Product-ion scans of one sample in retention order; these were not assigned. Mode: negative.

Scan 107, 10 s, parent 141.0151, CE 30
above 50% of base peak: 77.848, 126.605, 141.019

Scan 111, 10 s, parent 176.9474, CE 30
above 50% of base peak: 156.941
15-50%: 176.947
below 15%: 94.979, 158.937

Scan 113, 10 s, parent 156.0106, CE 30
above 50% of base peak: 156.011
15-50%: 92.049
below 15%: 79.980

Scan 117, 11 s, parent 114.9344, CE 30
above 50% of base peak: 114.934
below 15%: 97.929, 112.906

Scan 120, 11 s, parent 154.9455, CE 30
above 50% of base peak: 154.945
below 15%: 72.991

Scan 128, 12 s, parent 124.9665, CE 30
above 50% of base peak: 124.966
15-50%: 87.116
below 15%: 114.337

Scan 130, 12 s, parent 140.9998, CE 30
above 50% of base peak: 102.864, 108.095

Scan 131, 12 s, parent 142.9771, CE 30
above 50% of base peak: 142.977
15-50%: 116.024

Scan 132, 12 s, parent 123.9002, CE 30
above 50% of base peak: 123.900
below 15%: 100.002, 102.280, 112.498

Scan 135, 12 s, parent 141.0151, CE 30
above 50% of base peak: 77.099, 82.013, 93.576, 96.407, 128.597, 141.019

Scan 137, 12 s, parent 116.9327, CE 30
above 50% of base peak: 116.933
15-50%: 99.924
below 15%: 88.907

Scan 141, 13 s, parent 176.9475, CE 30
above 50% of base peak: 156.941
15-50%: 176.947
below 15%: 94.979, 158.937

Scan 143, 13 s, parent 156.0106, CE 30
above 50% of base peak: 156.011
15-50%: 92.049
below 15%: 79.979

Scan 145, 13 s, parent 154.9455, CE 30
above 50% of base peak: 154.946
below 15%: 72.991

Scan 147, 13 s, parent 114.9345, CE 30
above 50% of base peak: 114.934
below 15%: 70.881, 93.106, 102.880

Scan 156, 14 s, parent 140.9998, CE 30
above 50% of base peak: 123.225

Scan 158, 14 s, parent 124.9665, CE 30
above 50% of base peak: 124.966
below 15%: 76.766, 91.406, 119.906

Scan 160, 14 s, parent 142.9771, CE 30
above 50% of base peak: 142.977
15-50%: 107.881

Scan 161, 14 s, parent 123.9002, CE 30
above 50% of base peak: 123.900
below 15%: 123.970

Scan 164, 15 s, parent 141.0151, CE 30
above 50% of base peak: 122.876, 141.019

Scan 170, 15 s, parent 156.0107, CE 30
above 50% of base peak: 92.049, 156.011

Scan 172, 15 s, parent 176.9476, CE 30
above 50% of base peak: 156.941
15-50%: 176.947
below 15%: 94.979, 158.937

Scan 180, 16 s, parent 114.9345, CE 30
above 50% of base peak: 114.934
below 15%: 74.962

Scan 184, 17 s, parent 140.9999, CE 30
above 50% of base peak: 93.836, 122.571

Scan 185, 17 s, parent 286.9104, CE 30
above 50% of base peak: 232.923
below 15%: 214.913

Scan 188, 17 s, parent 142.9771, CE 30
above 50% of base peak: 142.977, 143.023

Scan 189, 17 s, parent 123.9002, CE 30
above 50% of base peak: 123.900
below 15%: 115.119, 117.077

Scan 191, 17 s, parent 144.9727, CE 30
above 50% of base peak: 80.716, 113.196, 113.471, 131.641, 144.974

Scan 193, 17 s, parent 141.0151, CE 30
above 50% of base peak: 100.387, 101.323, 112.056, 118.704, 123.844, 141.018

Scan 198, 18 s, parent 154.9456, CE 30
above 50% of base peak: 154.946
below 15%: 72.991

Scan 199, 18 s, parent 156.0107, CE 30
above 50% of base peak: 156.011
15-50%: 92.049
below 15%: 79.979

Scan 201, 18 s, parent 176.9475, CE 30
above 50% of base peak: 156.941
15-50%: 176.947
below 15%: 94.979, 158.937

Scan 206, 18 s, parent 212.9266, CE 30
above 50% of base peak: 147.099, 149.115
15-50%: 93.052, 136.042, 140.999, 142.003
below 15%: 92.049, 137.045, 148.111, 156.011, 157.014

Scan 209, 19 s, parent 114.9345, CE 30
above 50% of base peak: 114.934
below 15%: 114.959

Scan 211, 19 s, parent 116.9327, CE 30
above 50% of base peak: 116.933
15-50%: 99.924

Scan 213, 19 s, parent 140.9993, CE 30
above 50% of base peak: 114.009

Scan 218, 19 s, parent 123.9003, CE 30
above 50% of base peak: 123.900
below 15%: 72.003, 82.746, 103.165

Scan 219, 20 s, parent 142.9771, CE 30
above 50% of base peak: 142.977
15-50%: 71.541, 74.189

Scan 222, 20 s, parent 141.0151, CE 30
above 50% of base peak: 71.053, 110.171, 124.846, 138.372, 141.018

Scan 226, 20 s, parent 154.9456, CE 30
above 50% of base peak: 154.946
below 15%: 72.991

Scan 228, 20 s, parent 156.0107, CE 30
above 50% of base peak: 156.011
15-50%: 92.049
below 15%: 79.979

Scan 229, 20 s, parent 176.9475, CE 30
above 50% of base peak: 156.941
15-50%: 176.947
below 15%: 94.979, 158.937

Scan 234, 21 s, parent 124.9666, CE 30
above 50% of base peak: 124.966
below 15%: 71.040, 72.890

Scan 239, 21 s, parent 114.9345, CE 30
above 50% of base peak: 114.934
below 15%: 71.012

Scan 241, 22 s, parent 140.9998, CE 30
above 50% of base peak: 86.167, 96.957

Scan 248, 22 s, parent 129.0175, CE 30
above 50% of base peak: 85.028
below 15%: 129.018

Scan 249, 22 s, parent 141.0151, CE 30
above 50% of base peak: 141.018
15-50%: 83.359, 101.702, 114.480, 135.757

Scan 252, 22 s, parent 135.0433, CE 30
above 50% of base peak: 135.043
below 15%: 76.882

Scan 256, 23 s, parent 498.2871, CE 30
above 50% of base peak: 498.287
below 15%: 498.066, 498.112, 498.425, 498.460

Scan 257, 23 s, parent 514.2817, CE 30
above 50% of base peak: 514.282
below 15%: 514.103, 514.137, 514.425, 514.466

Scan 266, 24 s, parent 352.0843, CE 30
above 50% of base peak: 272.128
15-50%: 352.084
below 15%: 161.023

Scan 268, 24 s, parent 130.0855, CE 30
above 50% of base peak: 130.086
below 15%: 75.065, 83.081, 103.848

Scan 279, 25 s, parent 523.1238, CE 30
above 50% of base peak: 523.125
15-50%: 161.022, 335.075, 433.094
below 15%: 135.044, 158.105, 173.044, 179.033, 203.092, 266.000, 361.082, 403.083, 463.105

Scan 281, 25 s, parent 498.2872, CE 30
above 50% of base peak: 498.289
below 15%: 70.000, 81.049, 150.980, 268.225, 279.768, 304.226, 333.895

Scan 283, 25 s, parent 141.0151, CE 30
above 50% of base peak: 79.407, 93.443, 121.009

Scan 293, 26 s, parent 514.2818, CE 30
above 50% of base peak: 514.282
below 15%: 514.100, 514.137, 514.424, 514.464, 514.515

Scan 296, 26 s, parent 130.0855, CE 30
above 50% of base peak: 130.086
below 15%: 99.116, 100.421

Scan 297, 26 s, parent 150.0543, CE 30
above 50% of base peak: 150.054
15-50%: 107.036
below 15%: 105.953, 108.044

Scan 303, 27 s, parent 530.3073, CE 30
above 50% of base peak: 448.304
15-50%: 74.023, 470.286, 530.307
below 15%: 452.276

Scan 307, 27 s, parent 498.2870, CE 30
above 50% of base peak: 498.287
below 15%: 124.568

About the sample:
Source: Homo sapiens
Mass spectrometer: Thermo Q Exactive Plus Orbitrap
Study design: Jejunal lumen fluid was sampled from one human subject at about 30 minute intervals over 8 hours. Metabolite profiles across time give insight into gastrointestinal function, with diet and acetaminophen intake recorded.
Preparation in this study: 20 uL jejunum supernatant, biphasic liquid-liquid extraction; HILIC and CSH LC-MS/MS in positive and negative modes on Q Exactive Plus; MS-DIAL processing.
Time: time point 11
Material: jejunum lumen supernatant
Method: CSH, negative mode
This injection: factor: Time point 11
Dataset: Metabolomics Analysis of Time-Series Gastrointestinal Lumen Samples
